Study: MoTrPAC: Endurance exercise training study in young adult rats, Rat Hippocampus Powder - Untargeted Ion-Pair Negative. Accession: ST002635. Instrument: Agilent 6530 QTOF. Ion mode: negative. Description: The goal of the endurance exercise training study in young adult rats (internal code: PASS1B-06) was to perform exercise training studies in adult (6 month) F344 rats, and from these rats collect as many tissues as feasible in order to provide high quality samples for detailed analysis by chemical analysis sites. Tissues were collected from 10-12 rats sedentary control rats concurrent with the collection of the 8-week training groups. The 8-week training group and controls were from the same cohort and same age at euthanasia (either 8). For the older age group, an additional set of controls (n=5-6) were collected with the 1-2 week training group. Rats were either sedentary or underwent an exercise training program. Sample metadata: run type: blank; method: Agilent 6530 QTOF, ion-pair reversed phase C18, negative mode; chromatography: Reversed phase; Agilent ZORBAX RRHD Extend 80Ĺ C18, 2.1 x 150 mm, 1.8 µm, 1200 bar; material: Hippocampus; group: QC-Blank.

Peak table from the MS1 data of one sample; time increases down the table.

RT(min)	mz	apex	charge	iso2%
13.02	725.033	1.3e3	1	-
13.02	613.037	1.2e3	-	-
13.02	607.029	1.1e3	-	-
13.02	801.032	9.8e2	-	-
13.02	851.044	8.9e2	-	-
13.02	714.033	8.6e2	-	-
13.02	865.050	7.8e2	-	-
13.02	837.034	7.7e2	-	-
13.02	716.044	7.4e2	-	-
13.04	741.032	1.4e3	-	-
13.04	625.033	1.3e3	-	-
13.04	645.036	1.2e3	-	-
13.04	883.049	1.2e3	-	-
13.04	555.026	1.1e3	-	-
13.04	652.042	1.0e3	-	-
13.04	549.017	9.1e2	-	-
13.04	853.032	7.8e2	-	-
13.04	778.070	7.2e2	-	-
13.06	663.031	1.4e3	-	-
13.06	595.035	1.2e3	-	-
13.06	823.047	1.1e3	-	-
13.06	585.019	1.0e3	-	-
13.06	955.974	9.0e2	-	-
13.06	672.024	8.2e2	-	-
13.06	885.051	8.2e2	-	-
13.06	1033.986	8.0e2	-	-
13.07	703.042	1.4e3	-	-
13.07	673.048	1.3e3	-	-
13.07	783.059	1.3e3	-	-
13.07	751.048	1.1e3	-	-
13.07	547.024	1.1e3	-	-
13.07	826.013	9.0e2	-	-
13.07	501.030	8.7e2	-	-
13.07	674.029	8.0e2	-	-
13.07	525.032	7.4e2	-	-
13.07	547.055	7.1e2	-	-
13.09	709.045	1.5e3	-	-
13.09	401.338	1.3e3	-	-
13.09	571.037	1.2e3	-	-
13.09	531.019	1.2e3	-	-
13.09	843.029	1.1e3	-	-
13.09	933.038	9.5e2	-	-
13.09	143.108	8.6e2	-	-
13.09	708.029	8.4e2	-	-
13.09	559.040	8.1e2	-	-
13.09	754.037	6.8e2	-	-
13.09	552.032	6.5e2	-	-
13.09	610.025	6.4e2	-	-
13.09	612.022	6.3e2	-	-
13.11	605.035	1.5e3	-	-
13.11	655.031	1.3e3	1	-
13.11	644.040	1.3e3	-	-
13.11	579.021	1.1e3	-	-
13.11	251.096	9.1e2	-	-
13.11	724.034	8.4e2	-	-
13.11	726.043	8.3e2	-	-
13.11	945.035	6.8e2	-	-
13.11	487.017	6.6e2	-	-
13.11	658.023	6.1e2	-	-
13.12	749.046	1.4e3	-	-
13.12	739.044	1.3e3	-	-
13.12	685.043	1.3e3	-	-
13.12	779.051	1.3e3	-	-
13.12	807.056	1.1e3	-	-
13.12	929.055	9.3e2	-	-
13.12	385.271	8.5e2	-	-
13.12	620.049	8.3e2	-	-
13.12	937.040	8.2e2	-	-
13.14	593.034	1.6e3	-	-
13.14	851.038	1.5e3	1	-
13.14	861.044	1.4e3	-	-
13.14	859.053	1.2e3	-	-
13.14	577.029	1.2e3	-	-
13.14	831.047	1.1e3	-	-
13.14	686.041	1.1e3	-	-
13.14	849.060	1.0e3	-	-
13.14	915.039	8.2e2	-	-
13.14	919.029	7.7e2	-	-
13.14	558.031	7.1e2	-	-
13.14	539.183	6.7e2	-	-
13.16	717.053	1.5e3	-	-
13.16	457.181	1.5e3	-	-
13.16	799.050	1.4e3	-	-
13.16	759.034	1.3e3	-	-
13.16	873.055	1.2e3	-	-
13.16	698.042	9.7e2	-	-
13.16	913.038	9.0e2	-	-
13.17	613.029	1.6e3	-	-
13.17	677.044	1.4e3	-	-
13.17	704.045	9.3e2	-	-
13.17	758.044	8.9e2	-	-
13.17	889.041	8.5e2	-	-
13.17	616.026	8.5e2	-	-
13.17	943.056	8.3e2	-	-
13.17	740.043	7.4e2	-	-
13.17	622.054	7.1e2	-	-
13.17	949.049	6.1e2	-	-
13.19	769.048	1.5e3	-	-
13.19	581.030	1.5e3	-	-
13.19	565.034	1.2e3	-	-
